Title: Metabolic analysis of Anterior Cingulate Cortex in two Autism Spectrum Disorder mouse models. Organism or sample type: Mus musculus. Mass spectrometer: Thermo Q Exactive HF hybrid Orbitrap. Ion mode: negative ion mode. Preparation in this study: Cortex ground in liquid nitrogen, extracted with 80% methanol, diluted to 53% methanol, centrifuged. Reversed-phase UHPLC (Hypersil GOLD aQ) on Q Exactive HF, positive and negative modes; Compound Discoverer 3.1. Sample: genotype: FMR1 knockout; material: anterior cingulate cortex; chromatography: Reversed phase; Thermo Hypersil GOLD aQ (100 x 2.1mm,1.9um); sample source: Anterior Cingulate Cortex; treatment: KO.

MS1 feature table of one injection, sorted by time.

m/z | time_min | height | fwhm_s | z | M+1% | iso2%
487.2890 | 15.01 | 5.2e5 | 5 | - | - | -
208.0467 | 15.01 | 4.9e5 | 6 | - | - | -
456.3001 | 15.01 | 4.8e5 | 3 | - | - | -
469.2261 | 15.01 | 4.6e5 | 4 | - | - | -
401.3085 | 15.01 | 4.5e5 | 4 | - | - | -
271.2285 | 15.01 | 4.1e5 | 3 | - | - | -
117.9255 | 15.01 | 3.1e5 | 10 | - | - | -
305.0495 | 15.02 | 1.1e6 | 7 | - | - | -
343.1413 | 15.02 | 1.1e6 | 6 | - | - | -
133.0097 | 15.02 | 1.1e6 | 7 | - | - | -
136.8921 | 15.02 | 1.0e6 | 8 | - | - | -
117.9195 | 15.02 | 1.0e6 | 19 | - | - | -
176.0203 | 15.02 | 8.7e5 | 6 | - | - | -
663.5374 | 15.02 | 7.6e5 | 3 | - | - | -
608.3224 | 15.02 | 7.6e5 | 3 | - | - | -
277.0514 | 15.02 | 7.5e5 | 6 | - | - | -
177.0167 | 15.02 | 7.5e5 | 7 | - | - | -
667.4811 | 15.02 | 7.3e5 | 4 | - | - | -
463.2873 | 15.02 | 7.2e5 | 4 | - | - | -
114.9345 | 15.02 | 7.1e5 | 8 | - | - | -
197.0228 | 15.02 | 7.1e5 | 6 | - | - | -
958.6583 | 15.02 | 6.8e5 | 3 | - | - | -
879.6773 | 15.02 | 6.5e5 | 3 | 1 | 58 | -
951.6973 | 15.02 | 6.4e5 | 3 | 1 | 94 | -
242.9623 | 15.02 | 6.0e5 | 5 | - | - | -
957.6550 | 15.02 | 5.9e5 | 5 | - | - | -
594.3432 | 15.02 | 5.6e5 | 5 | - | - | -
367.2418 | 15.02 | 5.6e5 | 3 | - | - | -
257.9744 | 15.02 | 5.6e5 | 5 | - | - | -
653.4649 | 15.02 | 5.4e5 | 3 | - | - | -
395.2617 | 15.02 | 5.0e5 | 4 | - | - | -
174.0245 | 15.02 | 4.9e5 | 7 | - | - | -
228.9462 | 15.02 | 4.9e5 | 5 | - | - | -
267.0143 | 15.02 | 4.6e5 | 5 | - | - | -
444.2445 | 15.02 | 4.5e5 | 6 | - | - | -
135.8952 | 15.02 | 4.4e5 | 8 | - | - | -
151.0233 | 15.02 | 4.3e5 | 6 | - | - | -
245.9550 | 15.02 | 4.3e5 | 5 | - | - | -
795.5758 | 15.02 | 3.6e5 | 5 | - | - | -
118.9272 | 15.02 | 3.5e5 | 7 | - | - | -
528.3097 | 15.02 | 3.5e5 | 4 | - | - | -
144.0334 | 15.02 | 3.3e5 | 7 | - | - | -
215.0427 | 15.02 | 3.1e5 | 4 | - | - | -
110.9762 | 15.02 | 3.1e5 | 6 | - | - | -
316.7793 | 15.02 | 2.8e5 | 4 | - | - | -
229.9428 | 15.03 | 1.3e6 | 5 | - | - | -
260.0462 | 15.03 | 1.2e6 | 7 | - | - | -
511.3055 | 15.03 | 1.0e6 | 5 | - | - | -
307.0429 | 15.03 | 8.6e5 | 7 | - | - | -
258.9701 | 15.03 | 7.3e5 | 5 | - | - | -
131.0141 | 15.03 | 7.2e5 | 8 | - | - | -
264.0346 | 15.03 | 7.0e5 | 8 | - | - | -
141.9290 | 15.03 | 7.0e5 | 8 | - | - | -
235.0391 | 15.03 | 6.0e5 | 6 | - | - | -
115.9433 | 15.03 | 5.1e5 | 13 | - | - | -
131.9448 | 15.03 | 5.0e5 | 19 | - | - | -
214.8600 | 15.03 | 4.7e5 | 4 | - | - | -
445.2408 | 15.03 | 4.6e5 | 5 | - | - | -
175.0207 | 15.03 | 4.3e5 | 6 | - | - | -
304.0528 | 15.03 | 4.0e5 | 6 | - | - | -
165.0359 | 15.03 | 3.7e5 | 6 | - | - | -
203.0353 | 15.03 | 3.6e5 | 7 | - | - | -
437.2897 | 15.03 | 3.5e5 | 3 | - | - | -
508.2923 | 15.03 | 3.4e5 | 3 | - | - | -
299.2596 | 15.03 | 3.4e5 | 4 | - | - | -
199.8516 | 15.03 | 3.3e5 | 4 | - | - | -
143.9255 | 15.03 | 3.0e5 | 6 | - | - | -
319.0658 | 15.03 | 2.9e5 | 3 | - | - | -
101.9245 | 15.03 | 2.6e5 | 9 | - | - | -
198.8649 | 15.03 | 2.6e5 | 8 | - | - | -
320.0614 | 15.03 | 2.5e5 | 5 | - | - | -
119.9247 | 15.03 | 1.9e5 | 5 | - | - | -
194.0308 | 15.04 | 8.3e5 | 7 | - | - | -
132.0134 | 15.04 | 6.8e5 | 6 | - | - | -
195.0270 | 15.04 | 6.6e5 | 8 | - | - | -
151.0203 | 15.04 | 6.0e5 | 6 | - | - | -
546.2827 | 15.04 | 5.4e5 | 5 | - | - | -
130.0177 | 15.04 | 5.3e5 | 9 | - | - | -
150.0239 | 15.04 | 5.0e5 | 5 | - | - | -
191.0158 | 15.04 | 5.0e5 | 4 | - | - | -
647.3309 | 15.04 | 4.0e5 | 7 | - | - | -
190.0197 | 15.04 | 3.9e5 | 4 | - | - | -
266.0181 | 15.04 | 3.8e5 | 4 | - | - | -
310.0247 | 15.04 | 3.3e5 | 4 | - | - | -
164.0396 | 15.04 | 3.3e5 | 6 | - | - | -
725.3897 | 15.04 | 2.9e5 | 6 | - | - | -
193.0347 | 15.04 | 2.8e5 | 7 | - | - | -
661.3595 | 15.04 | 2.6e5 | 7 | 1 | 54 | -
225.0026 | 15.04 | 2.1e5 | 4 | - | - | -
471.2103 | 15.06 | 1.3e6 | 11 | 1 | 37 | 21
531.2315 | 15.06 | 7.1e5 | 7 | 1 | 39 | -
580.3273 | 15.06 | 6.8e5 | 6 | 1 | 35 | -
161.9361 | 15.06 | 6.8e5 | 9 | - | - | -
196.0264 | 15.06 | 5.1e5 | 8 | - | - | -
115.8983 | 15.06 | 4.9e5 | 18 | - | - | -
834.5082 | 15.06 | 4.4e5 | 7 | - | - | -
641.2405 | 15.06 | 4.3e5 | 7 | - | - | -
115.9159 | 15.06 | 2.4e5 | 4 | - | - | -
640.2421 | 15.06 | 2.1e5 | 6 | - | - | -
397.2365 | 15.06 | 1.7e5 | 7 | - | - | -
201.9580 | 15.07 | 1.6e5 | 8 | - | - | -
220.1792 | 15.07 | 1.1e5 | 15 | - | - | -
485.2257 | 15.09 | 3.3e5 | 11 | 1 | 31 | -
115.9259 | 15.09 | 2.9e5 | 12 | - | - | -
568.3634 | 15.09 | 2.6e5 | 7 | - | - | -
457.2270 | 15.09 | 1.2e5 | 4 | - | - | -
736.4068 | 15.10 | 3.9e5 | 7 | 1 | 41 | -
319.2650 | 15.10 | 2.2e5 | 4 | - | - | -
637.3569 | 15.10 | 1.4e5 | 5 | - | - | -
759.3356 | 15.10 | 1.4e5 | 5 | - | - | -
928.9740 | 15.10 | 1.3e5 | 6 | - | - | -
322.1954 | 15.10 | 1.2e5 | 16 | - | - | -
690.4004 | 15.10 | 9.9e4 | 4 | - | - | -
453.2905 | 15.12 | 1.1e6 | 8 | 1 | 25 | -
409.2463 | 15.12 | 8.1e5 | 9 | 1 | 24 | -
415.3077 | 15.12 | 7.8e5 | 6 | 1 | 29 | -
437.2685 | 15.12 | 4.8e5 | 7 | 1 | 27 | -
748.5309 | 15.12 | 4.6e5 | 12 | - | - | -
634.3382 | 15.12 | 4.5e5 | 8 | 1 | 40 | -
349.2243 | 15.12 | 3.7e5 | 12 | - | - | -
101.9440 | 15.12 | 1.9e5 | 10 | - | - | -
555.3509 | 15.12 | 1.9e5 | 17 | - | - | -
101.9997 | 15.12 | 1.7e5 | 9 | - | - | -
866.5940 | 15.12 | 1.7e5 | 18 | - | - | -
464.3166 | 15.12 | 1.5e5 | 5 | - | - | -
363.2403 | 15.12 | 1.3e5 | 8 | - | - | -
915.5089 | 15.12 | 1.2e5 | 11 | - | - | -
902.5420 | 15.12 | 1.1e5 | 13 | - | - | -
259.9999 | 15.12 | 1.1e5 | 13 | - | - | -
347.2436 | 15.13 | 1.2e6 | 16 | 1 | 24 | -
346.2476 | 15.13 | 3.1e5 | 14 | - | - | -
620.3589 | 15.13 | 3.1e5 | 13 | 1 | 35 | -
870.5152 | 15.13 | 2.2e5 | 19 | 1 | 55 | -
413.2894 | 15.13 | 2.2e5 | 5 | - | - | -
389.2685 | 15.13 | 1.9e5 | 4 | - | - | -
938.4870 | 15.13 | 1.9e5 | 8 | 2 | 84 | -
473.3108 | 15.13 | 1.4e5 | 13 | - | - | -
919.9890 | 15.13 | 1.4e5 | 7 | - | - | -
610.3752 | 15.15 | 5.0e5 | 8 | 1 | 29 | -
652.3858 | 15.15 | 3.4e5 | 6 | 1 | 35 | -
816.5786 | 15.15 | 2.3e5 | 17 | 1 | 45 | -
287.2223 | 15.15 | 2.1e5 | 13 | - | - | -
325.2760 | 15.15 | 1.5e5 | 6 | - | - | -
537.3214 | 15.15 | 1.2e5 | 4 | - | - | -
497.3168 | 15.17 | 5.9e5 | 6 | 1 | 31 | -
506.3264 | 15.17 | 4.8e5 | 6 | 1 | 23 | -
407.1907 | 15.17 | 1.2e5 | 7 | - | - | -
818.5939 | 15.18 | 4.2e5 | 15 | - | - | -
541.3429 | 15.18 | 3.0e5 | 6 | - | - | -
674.3694 | 15.18 | 3.0e5 | 8 | 1 | 44 | -
580.2372 | 15.18 | 2.5e5 | 4 | - | - | -
120.0782 | 15.18 | 2.2e5 | 4 | - | - | -
562.3144 | 15.18 | 2.2e5 | 5 | - | - | -
676.3846 | 15.18 | 2.1e5 | 13 | 1 | 46 | -
502.2930 | 15.18 | 1.7e5 | 6 | - | - | -
634.3739 | 15.18 | 1.7e5 | 22 | - | - | -
678.4000 | 15.18 | 1.6e5 | 8 | - | - | -
550.3160 | 15.18 | 1.4e5 | 5 | - | - | -
162.9313 | 15.18 | 1.4e5 | 17 | - | - | -
698.4272 | 15.20 | 8.8e5 | 5 | - | - | -
546.3215 | 15.20 | 7.7e5 | 10 | 1 | 35 | -
340.2324 | 15.20 | 2.7e5 | 8 | - | - | -
578.3478 | 15.20 | 2.5e5 | 8 | - | - | -
666.4012 | 15.20 | 2.2e5 | 9 | 1 | 40 | -
606.3437 | 15.20 | 2.0e5 | 4 | - | - | -
904.5581 | 15.20 | 2.0e5 | 10 | 1 | 54 | -
638.3684 | 15.20 | 1.4e5 | 8 | - | - | -
538.3531 | 15.20 | 1.1e5 | 4 | - | - | -
444.0677 | 15.20 | 1.1e5 | 7 | - | - | -
832.6096 | 15.20 | 1.0e5 | 12 | - | - | -
686.3704 | 15.20 | 1.0e5 | 7 | - | - | -
391.2893 | 15.20 | 1.0e5 | 11 | - | - | -
897.4981 | 15.20 | 1.0e5 | 10 | - | - | -
712.4436 | 15.21 | 8.3e5 | 5 | 1 | 35 | -
407.3542 | 15.21 | 8.0e5 | 7 | 1 | 31 | -
431.1550 | 15.21 | 5.8e5 | 12 | 1 | 32 | -
606.3795 | 15.21 | 5.1e5 | 7 | 1 | 34 | -
592.3638 | 15.21 | 5.0e5 | 5 | 1 | 31 | -
488.2511 | 15.21 | 4.1e5 | 10 | - | - | -
680.4167 | 15.21 | 3.1e5 | 5 | 1 | 40 | -
692.4162 | 15.21 | 2.8e5 | 9 | - | - | -
620.3945 | 15.21 | 2.1e5 | 6 | - | - | -
930.9903 | 15.21 | 1.8e5 | 14 | 2 | 158 | -
660.3895 | 15.21 | 1.8e5 | 11 | - | - | -
464.2504 | 15.21 | 1.7e5 | 9 | - | - | -
465.3074 | 15.21 | 1.5e5 | 17 | - | - | -
560.3370 | 15.21 | 1.3e5 | 10 | - | - | -
754.4541 | 15.21 | 1.2e5 | 4 | - | - | -
252.9291 | 15.21 | 1.0e5 | 7 | - | - | -
242.1767 | 15.23 | 3.0e5 | 10 | - | - | -
792.5805 | 15.23 | 1.9e5 | 14 | - | - | -
148.0283 | 15.23 | 1.8e5 | 11 | - | - | -
349.2415 | 15.23 | 1.8e5 | 6 | - | - | -
419.2595 | 15.23 | 1.6e5 | 5 | - | - | -
768.4715 | 15.23 | 1.5e5 | 4 | - | - | -
532.2586 | 15.23 | 1.5e5 | 8 | - | - | -
564.3319 | 15.25 | 3.3e5 | 7 | 1 | 28 | -
487.2546 | 15.25 | 2.5e5 | 9 | - | - | -
760.4941 | 15.25 | 2.1e5 | 8 | 1 | 54 | -
443.0664 | 15.25 | 2.0e5 | 9 | - | - | -
386.1511 | 15.25 | 1.9e5 | 8 | - | - | -
896.4952 | 15.25 | 1.6e5 | 14 | - | - | -
834.5858 | 15.25 | 1.4e5 | 9 | - | - | -
379.2288 | 15.25 | 1.3e5 | 8 | - | - | -
462.2548 | 15.25 | 1.3e5 | 11 | - | - | -
793.5056 | 15.25 | 1.3e5 | 9 | - | - | -
594.5115 | 15.25 | 1.1e5 | 5 | - | - | -
422.2395 | 15.25 | 1.0e5 | 8 | - | - | -
744.5575 | 15.26 | 9.4e5 | 11 | 1 | 45 | -
387.1480 | 15.26 | 7.9e5 | 9 | 1 | 27 | -
444.2440 | 15.26 | 5.0e5 | 12 | - | - | -
375.2364 | 15.26 | 3.2e5 | 12 | - | - | -
430.1588 | 15.26 | 3.0e5 | 10 | - | - | -
590.3481 | 15.26 | 2.6e5 | 5 | - | - | -
433.2595 | 15.26 | 2.0e5 | 15 | 1 | 46 | -
842.5925 | 15.26 | 2.0e5 | 8 | - | - | -
389.2524 | 15.26 | 1.9e5 | 14 | - | - | -
463.2525 | 15.26 | 1.8e5 | 10 | - | - | -
604.3634 | 15.26 | 1.3e5 | 5 | - | - | -
297.2806 | 15.26 | 1.2e5 | 5 | - | - | -
912.6176 | 15.26 | 1.2e5 | 15 | - | - | -
515.3537 | 15.26 | 1.1e5 | 4 | - | - | -
486.2580 | 15.26 | 9.9e4 | 8 | - | - | -
283.3572 | 15.28 | 8.8e5 | 9 | - | - | -
898.5110 | 15.28 | 5.5e5 | 14 | 1 | 58 | -
445.2407 | 15.28 | 5.2e5 | 11 | 1 | 47 | 24
368.2636 | 15.28 | 3.2e5 | 5 | - | - | -
239.2385 | 15.28 | 3.2e5 | 5 | - | - | -
489.2478 | 15.28 | 3.1e5 | 10 | 1 | 45 | -
419.2443 | 15.28 | 2.6e5 | 12 | - | - | -
374.2399 | 15.28 | 2.5e5 | 12 | - | - | -
377.2322 | 15.28 | 2.4e5 | 12 | - | - | -
930.4902 | 15.28 | 2.3e5 | 15 | - | - | -
418.2475 | 15.28 | 2.2e5 | 12 | - | - | -
421.2396 | 15.28 | 2.2e5 | 13 | - | - | -
776.4370 | 15.28 | 2.0e5 | 6 | - | - | -
670.4568 | 15.28 | 1.7e5 | 9 | - | - | -
812.5098 | 15.28 | 1.7e5 | 9 | - | - | -
1105.0043 | 15.28 | 1.6e5 | 11 | 2 | 141 | -
149.0096 | 15.28 | 1.6e5 | 20 | - | - | -
710.5587 | 15.28 | 1.5e5 | 8 | - | - | -
465.2468 | 15.28 | 1.3e5 | 9 | - | - | -
828.5045 | 15.28 | 1.2e5 | 11 | - | - | -
506.3264 | 15.29 | 5.6e5 | 5 | - | - | -
284.9345 | 15.29 | 4.1e5 | 5 | - | - | -
373.2966 | 15.29 | 3.9e5 | 4 | - | - | -
763.3271 | 15.29 | 3.1e5 | 20 | - | - | -
165.0412 | 15.29 | 1.7e5 | 8 | - | - | -
648.3897 | 15.29 | 1.3e5 | 14 | - | - | -
445.1709 | 15.29 | 1.3e5 | 10 | - | - | -
778.5981 | 15.29 | 1.3e5 | 13 | - | - | -
235.9802 | 15.29 | 1.3e5 | 9 | - | - | -
671.4550 | 15.29 | 1.2e5 | 8 | - | - | -
1077.5449 | 15.29 | 1.1e5 | 12 | - | - | -
383.1902 | 15.31 | 1.2e6 | 7 | 1 | 34 | -
508.3416 | 15.31 | 1.2e6 | 5 | 1 | 27 | -
598.3741 | 15.31 | 8.8e5 | 5 | - | - | -
636.3888 | 15.31 | 4.9e5 | 8 | - | - | -
568.3625 | 15.31 | 3.5e5 | 6 | - | - | -
854.5211 | 15.31 | 2.9e5 | 21 | - | - | -
432.2626 | 15.31 | 2.8e5 | 10 | - | - | -
558.3338 | 15.31 | 2.6e5 | 6 | - | - | -
570.4978 | 15.31 | 2.4e5 | 7 | - | - | -
249.1865 | 15.31 | 2.2e5 | 99 | - | - | -
376.2363 | 15.31 | 1.9e5 | 13 | - | - | -
662.4049 | 15.31 | 1.7e5 | 9 | - | - | -
925.4759 | 15.31 | 1.5e5 | 9 | - | - | -
654.3091 | 15.32 | 4.1e5 | 6 | 1 | 52 | -
386.3287 | 15.32 | 3.4e5 | 4 | - | - | -
630.3796 | 15.32 | 3.2e5 | 7 | - | - | -
852.5035 | 15.32 | 1.7e5 | 10 | - | - | -
888.6257 | 15.32 | 1.6e5 | 9 | - | - | -
257.1760 | 15.32 | 1.5e5 | 14 | - | - | -
281.6170 | 15.34 | 7.6e5 | 8 | - | - | -
605.4649 | 15.34 | 4.6e5 | 7 | 1 | 40 | -
281.6085 | 15.34 | 4.5e5 | 5 | - | - | -
685.3536 | 15.34 | 4.4e5 | 100 | - | - | -
810.5074 | 15.34 | 3.9e5 | 5 | 1 | 56 | -
341.2232 | 15.34 | 3.0e5 | 6 | - | - | -
387.2965 | 15.34 | 2.6e5 | 5 | - | - | -
949.5291 | 15.34 | 2.5e5 | 11 | - | - | -
900.5251 | 15.34 | 1.9e5 | 19 | - | - | -
991.5398 | 15.34 | 1.8e5 | 23 | - | - | -
432.2304 | 15.34 | 1.3e5 | 7 | - | - | -
201.9580 | 15.34 | 1.3e5 | 22 | - | - | -
835.5334 | 15.34 | 1.1e5 | 14 | - | - | -
284.7139 | 15.35 | 1.0e6 | 7 | - | - | -
281.8251 | 15.35 | 9.6e5 | 7 | - | - | -
459.2274 | 15.35 | 8.9e5 | 8 | - | - | -
460.2255 | 15.35 | 8.2e5 | 7 | 1 | 44 | -
393.2685 | 15.35 | 4.4e5 | 7 | - | - | -
684.4760 | 15.35 | 3.5e5 | 5 | - | - | -
428.2038 | 15.35 | 3.3e5 | 19 | - | - | -
402.3089 | 15.35 | 3.0e5 | 7 | - | - | -
685.4764 | 15.35 | 2.6e5 | 5 | - | - | -
622.3735 | 15.35 | 2.6e5 | 10 | - | - | -
381.2624 | 15.35 | 2.5e5 | 8 | - | - | -
687.3525 | 15.35 | 2.0e5 | 80 | - | - | -
766.5394 | 15.35 | 1.9e5 | 9 | - | - | -
431.2316 | 15.35 | 1.7e5 | 7 | - | - | -
656.4824 | 15.35 | 1.5e5 | 3 | - | - | -
105.0176 | 15.35 | 1.4e5 | 5 | - | - | -
759.3868 | 15.35 | 1.1e5 | 16 | - | - | -
909.6553 | 15.37 | 8.7e5 | 6 | 1 | 90 | 38
344.2861 | 15.37 | 7.0e5 | 7 | - | - | -
403.3054 | 15.37 | 5.5e5 | 7 | - | - | -
302.2881 | 15.37 | 5.4e5 | 8 | - | - | -
908.7270 | 15.37 | 3.9e5 | 4 | 1 | 66 | -
437.1985 | 15.37 | 3.2e5 | 6 | - | - | -
683.4759 | 15.37 | 3.1e5 | 6 | - | - | -
907.7274 | 15.37 | 2.8e5 | 3 | - | - | -
381.1593 | 15.37 | 2.6e5 | 12 | - | - | -
417.2814 | 15.37 | 2.2e5 | 7 | - | - | -
280.2374 | 15.37 | 1.8e5 | 14 | - | - | -
183.0304 | 15.37 | 1.6e5 | 31 | - | - | -
416.2848 | 15.37 | 1.5e5 | 6 | - | - | -
423.2943 | 15.37 | 1.4e5 | 12 | - | - | -
132.9430 | 15.37 | 1.0e5 | 23 | - | - | -
677.5054 | 15.38 | 9.8e5 | 5 | 1 | 48 | -
881.5205 | 15.38 | 2.5e5 | 18 | - | - | -
746.3733 | 15.38 | 2.4e5 | 86 | - | - | -
279.9804 | 15.38 | 2.3e5 | 6 | - | - | -
530.3260 | 15.38 | 2.3e5 | 9 | - | - | -
701.4201 | 15.38 | 1.5e5 | 11 | - | - | -
591.4131 | 15.38 | 1.4e5 | 13 | - | - | -
855.5235 | 15.38 | 1.3e5 | 22 | - | - | -
399.3123 | 15.39 | 1.2e6 | 5 | 1 | 24 | -
699.3661 | 15.39 | 5.0e5 | 93 | - | - | -
605.4285 | 15.39 | 4.0e5 | 21 | 1 | 50 | -
686.3550 | 15.39 | 2.8e5 | 79 | - | - | -
697.4221 | 15.39 | 1.6e5 | 19 | - | - | -
265.2541 | 15.41 | 9.8e5 | 4 | 1 | 20 | -
640.4007 | 15.41 | 6.6e5 | 78 | - | - | -
282.2805 | 15.41 | 3.5e5 | 4 | - | - | -
179.1083 | 15.41 | 3.1e5 | 31 | - | - | -
115.9229 | 15.41 | 3.0e5 | 7 | - | - | -
427.3226 | 15.41 | 2.7e5 | 9 | - | - | -
115.8995 | 15.41 | 2.6e5 | 6 | - | - | -
323.1886 | 15.41 | 1.5e5 | 17 | - | - | -
771.3505 | 15.41 | 1.1e5 | 9 | - | - | -
392.2354 | 15.41 | 1.1e5 | 10 | - | - | -
757.3350 | 15.42 | 8.2e5 | 12 | 1 | 73 | 40
487.1689 | 15.42 | 5.1e5 | 96 | - | - | -
593.4108 | 15.42 | 4.1e5 | 15 | 1 | 39 | 19
585.1990 | 15.42 | 3.7e5 | 10 | 1 | 60 | -
852.5965 | 15.42 | 2.9e5 | 15 | 1 | 56 | 31
700.4215 | 15.42 | 2.6e5 | 90 | - | - | -
665.3943 | 15.42 | 2.2e5 | 14 | - | - | -
423.2614 | 15.42 | 2.2e5 | 12 | - | - | -
936.5793 | 15.42 | 2.1e5 | 9 | 1 | 71 | -
529.2814 | 15.42 | 2.0e5 | 7 | - | - | -
810.4943 | 15.42 | 1.4e5 | 10 | - | - | -
971.5826 | 15.42 | 1.3e5 | 8 | 1 | 62 | -
564.5372 | 15.44 | 5.6e5 | 8 | 1 | 45 | -
485.2734 | 15.44 | 5.1e5 | 7 | 1 | 38 | -
608.3962 | 15.44 | 4.3e5 | 7 | - | - | -
911.6158 | 15.44 | 3.1e5 | 11 | 1 | 68 | 39
489.3769 | 15.44 | 1.5e5 | 6 | - | - | -
696.4893 | 15.44 | 1.2e5 | 6 | - | - | -
115.9157 | 15.44 | 1.2e5 | 9 | - | - | -
521.3617 | 15.44 | 1.2e5 | 4 | - | - | -
151.8572 | 15.44 | 1.2e5 | 16 | - | - | -
563.3745 | 15.44 | 1.1e5 | 4 | - | - | -
725.3086 | 15.44 | 1.0e5 | 9 | - | - | -
379.2155 | 15.46 | 2.6e5 | 22 | - | - | -
371.2977 | 15.46 | 2.5e5 | 6 | - | - | -
645.4971 | 15.46 | 1.6e5 | 7 | - | - | -
736.4939 | 15.46 | 1.2e5 | 7 | - | - | -
485.2436 | 15.46 | 1.1e5 | 5 | - | - | -
415.3051 | 15.47 | 6.0e5 | 7 | 1 | 21 | -
391.2838 | 15.47 | 4.1e5 | 7 | 1 | 23 | -
311.2965 | 15.47 | 3.9e5 | 6 | 1 | 23 | -
857.6931 | 15.47 | 3.7e5 | 6 | 1 | 56 | 31
414.3092 | 15.47 | 3.0e5 | 7 | - | - | -
363.2891 | 15.47 | 2.8e5 | 7 | - | - | -
457.2275 | 15.47 | 2.5e5 | 4 | - | - | -
935.6704 | 15.47 | 2.0e5 | 5 | 1 | 52 | -
983.5484 | 15.47 | 1.3e5 | 12 | - | - | -
429.3404 | 15.49 | 2.9e5 | 6 | - | - | -
401.3082 | 15.49 | 2.0e5 | 5 | - | - | -
200.9896 | 15.49 | 1.6e5 | 68 | - | - | -
322.1958 | 15.49 | 1.2e5 | 37 | - | - | -
716.5258 | 15.50 | 4.1e5 | 11 | 1 | 50 | 13
394.2339 | 15.50 | 2.5e5 | 17 | - | - | -
274.9723 | 15.50 | 1.9e5 | 91 | - | - | -
488.1702 | 15.50 | 1.9e5 | 75 | - | - | -
115.9256 | 15.50 | 1.7e5 | 16 | - | - | -
443.3388 | 15.50 | 1.2e5 | 10 | - | - | -
473.2070 | 15.50 | 1.2e5 | 53 | - | - | -
437.3107 | 15.50 | 1.2e5 | 11 | - | - | -
439.2381 | 15.50 | 1.2e5 | 8 | - | - | -
338.2085 | 15.50 | 1.1e5 | 12 | - | - | -
489.1660 | 15.50 | 1.1e5 | 72 | - | - | -
133.9241 | 15.50 | 1.1e5 | 62 | - | - | -
368.3176 | 15.52 | 4.3e5 | 6 | 1 | 21 | -
830.5211 | 15.52 | 1.5e5 | 13 | - | - | -
698.4236 | 15.52 | 1.1e5 | 11 | - | - | -
484.2594 | 15.52 | 1.0e5 | 4 | - | - | -
260.9565 | 15.53 | 1.6e5 | 75 | - | - | -
933.5392 | 15.53 | 1.5e5 | 24 | 1 | 51 | -
